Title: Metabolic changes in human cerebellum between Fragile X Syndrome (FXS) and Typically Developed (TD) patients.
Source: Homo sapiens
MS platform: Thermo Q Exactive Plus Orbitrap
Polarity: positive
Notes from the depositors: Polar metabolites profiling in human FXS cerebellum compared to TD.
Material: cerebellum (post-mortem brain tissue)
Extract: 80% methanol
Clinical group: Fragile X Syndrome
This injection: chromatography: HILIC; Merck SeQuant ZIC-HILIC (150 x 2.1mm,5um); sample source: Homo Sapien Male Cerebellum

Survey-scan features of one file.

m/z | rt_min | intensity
229.155 | 2.45 | 6.8e5
195.123 | 2.45 | 3.8e5
185.129 | 2.47 | 2.3e6
104.071 | 2.47 | 4.9e5
295.165 | 2.47 | 3.1e5
171.113 | 2.49 | 2.0e6
217.155 | 2.49 | 5.4e5
74.097 | 2.52 | 5.0e6
114.092 | 2.52 | 4.1e5
130.159 | 2.54 | 1.3e6
115.123 | 2.54 | 1.3e6
158.096 | 2.54 | 3.8e5
114.111 | 2.54 | 3.5e5
114.092 | 2.59 | 4.4e5
88.076 | 2.62 | 5.4e6
113.108 | 2.62 | 5.2e6
122.081 | 2.62 | 3.2e6
130.159 | 2.62 | 1.3e6
72.081 | 2.62 | 9.2e5
83.061 | 2.66 | 3.9e5
74.097 | 2.69 | 5.2e6
152.071 | 2.69 | 3.0e6
144.982 | 2.69 | 5.1e5
122.081 | 2.74 | 2.9e6
104.071 | 2.74 | 4.0e5
90.092 | 2.81 | 4.5e5
100.076 | 2.88 | 4.8e5
92.037 | 2.88 | 4.2e5
122.081 | 2.96 | 3.0e6
111.092 | 2.96 | 7.9e5
265.118 | 2.96 | 4.4e5
206.139 | 2.96 | 3.1e5
88.076 | 3.03 | 5.1e6
111.092 | 3.03 | 6.7e5
143.082 | 3.03 | 3.4e5
104.071 | 3.06 | 3.7e5
202.180 | 3.13 | 1.9e6
74.097 | 3.15 | 4.6e6
115.123 | 3.20 | 1.1e6
123.056 | 3.23 | 3.7e7
124.053 | 3.23 | 3.0e5
74.097 | 3.25 | 5.6e6
111.092 | 3.25 | 7.6e5
130.159 | 3.27 | 1.1e6
113.108 | 3.30 | 4.5e6
171.149 | 3.30 | 3.3e6
139.123 | 3.32 | 5.5e5
171.113 | 3.35 | 1.2e6
144.982 | 3.35 | 9.5e5
104.071 | 3.35 | 3.4e5
122.081 | 3.37 | 3.0e6
128.082 | 3.37 | 3.9e5
153.066 | 3.40 | 2.1e6
203.139 | 3.42 | 2.3e6
322.143 | 3.42 | 3.7e5
250.093 | 3.45 | 6.7e5
130.159 | 3.47 | 1.1e6
223.108 | 3.49 | 6.6e5
157.170 | 3.49 | 4.5e5
246.170 | 3.52 | 2.1e6
128.082 | 3.57 | 1.3e6
122.081 | 3.59 | 3.1e6
88.076 | 3.62 | 5.0e6
74.097 | 3.62 | 4.9e6
231.055 | 3.62 | 4.1e5
104.071 | 3.62 | 3.9e5
122.081 | 3.69 | 3.2e6
130.159 | 3.69 | 1.1e6
233.150 | 3.71 | 1.2e6
92.037 | 3.71 | 4.6e5
170.081 | 3.79 | 4.9e5
130.159 | 3.84 | 1.1e6
144.982 | 3.86 | 7.6e5
271.075 | 3.86 | 4.5e5
146.980 | 3.86 | 3.2e5
294.145 | 3.86 | 3.0e5
113.108 | 3.88 | 4.2e6
253.118 | 3.88 | 3.1e5
142.086 | 3.88 | 3.0e5
122.081 | 3.96 | 3.0e6
229.155 | 3.98 | 2.4e6
151.061 | 4.01 | 5.3e5
312.130 | 4.01 | 5.0e5
232.154 | 4.06 | 2.8e6
189.123 | 4.15 | 4.2e6
122.081 | 4.15 | 3.2e6
130.159 | 4.15 | 1.0e6
269.161 | 4.18 | 7.8e5
113.108 | 4.20 | 4.3e6
268.104 | 4.20 | 2.1e6
171.113 | 4.20 | 1.3e6
104.071 | 4.20 | 4.2e5
280.129 | 4.20 | 3.3e5
88.076 | 4.23 | 4.8e6
90.092 | 4.23 | 4.3e5
257.113 | 4.30 | 1.6e6
219.134 | 4.32 | 3.2e6
222.116 | 4.32 | 4.2e5
88.076 | 4.35 | 5.1e6
260.160 | 4.35 | 2.7e6
100.112 | 4.35 | 6.6e5
74.097 | 4.37 | 5.0e6
122.081 | 4.40 | 3.2e6
247.111 | 4.40 | 6.8e5
136.062 | 4.49 | 8.1e6
74.097 | 4.49 | 5.0e6
171.113 | 4.52 | 1.4e6
115.070 | 4.52 | 6.3e5
202.107 | 4.52 | 4.1e5
242.100 | 4.52 | 4.0e5
220.118 | 4.54 | 1.9e7
215.139 | 4.54 | 9.4e5
111.092 | 4.54 | 7.3e5
88.076 | 4.59 | 5.0e6
136.048 | 4.59 | 6.2e5
90.092 | 4.59 | 4.5e5
74.097 | 4.62 | 5.7e6
115.123 | 4.62 | 1.1e6
171.076 | 4.62 | 4.0e5
130.159 | 4.64 | 1.1e6
114.070 | 4.64 | 1.1e6
115.063 | 4.66 | 2.0e6
114.066 | 4.69 | 1.9e8
227.125 | 4.69 | 1.3e7
115.070 | 4.69 | 8.6e6
120.081 | 4.71 | 1.8e6
136.048 | 4.71 | 7.8e5
228.122 | 4.71 | 3.3e5
115.070 | 4.74 | 6.6e6
74.097 | 4.74 | 5.3e6
115.063 | 4.74 | 1.9e6
114.054 | 4.76 | 3.7e5
166.086 | 4.78 | 1.8e7
115.063 | 4.78 | 1.2e6
218.139 | 4.78 | 1.2e6
115.123 | 4.78 | 9.8e5
142.098 | 4.78 | 3.5e5
171.113 | 4.81 | 1.4e6
130.159 | 4.81 | 9.6e5
325.154 | 4.81 | 6.6e5
113.108 | 4.83 | 4.3e6
298.115 | 4.86 | 4.6e5
86.061 | 4.86 | 4.2e5
118.065 | 4.86 | 3.6e5
166.086 | 4.88 | 3.3e7
120.081 | 4.88 | 1.4e7
234.077 | 4.88 | 1.8e6
175.108 | 4.88 | 1.2e6
103.055 | 4.88 | 9.4e5
141.066 | 4.88 | 3.4e5
146.081 | 4.88 | 3.2e5
171.113 | 4.90 | 1.7e6
250.051 | 4.90 | 1.3e6
255.145 | 4.90 | 7.3e5
241.155 | 4.90 | 4.8e5
333.169 | 4.90 | 3.7e5
74.097 | 4.95 | 5.5e6
229.155 | 4.95 | 1.1e6
115.123 | 4.95 | 1.1e6
100.112 | 4.98 | 6.1e5
114.092 | 4.98 | 3.0e5
138.043 | 5.00 | 1.2e6
171.149 | 5.05 | 3.5e6
141.066 | 5.05 | 1.1e6
92.037 | 5.05 | 4.9e5
129.102 | 5.05 | 4.4e5
149.023 | 5.05 | 3.2e5
137.039 | 5.07 | 1.1e6
95.061 | 5.07 | 4.6e5
137.038 | 5.07 | 4.3e5
138.043 | 5.10 | 2.1e6
114.111 | 5.10 | 3.1e5
137.046 | 5.12 | 1.5e8
182.104 | 5.12 | 9.7e6
159.028 | 5.12 | 5.6e6
175.002 | 5.12 | 2.5e6
273.084 | 5.12 | 3.5e5
88.076 | 5.15 | 5.2e6
295.066 | 5.15 | 1.9e6
111.092 | 5.15 | 6.7e5
118.086 | 5.15 | 5.0e5
115.123 | 5.17 | 1.0e6
74.097 | 5.22 | 5.9e6
132.102 | 5.24 | 8.7e6
86.097 | 5.27 | 4.5e6
111.092 | 5.29 | 6.4e5
268.140 | 5.29 | 5.9e5
130.159 | 5.31 | 1.1e6
262.165 | 5.31 | 1.0e6
205.118 | 5.31 | 7.7e5
246.145 | 5.34 | 1.7e6
268.127 | 5.34 | 3.8e5
270.075 | 5.34 | 3.4e5
132.102 | 5.36 | 2.3e7
86.097 | 5.36 | 6.1e6
133.105 | 5.36 | 1.7e6
333.169 | 5.39 | 3.9e5
144.102 | 5.41 | 7.6e5
111.092 | 5.41 | 6.2e5
246.108 | 5.44 | 7.5e5
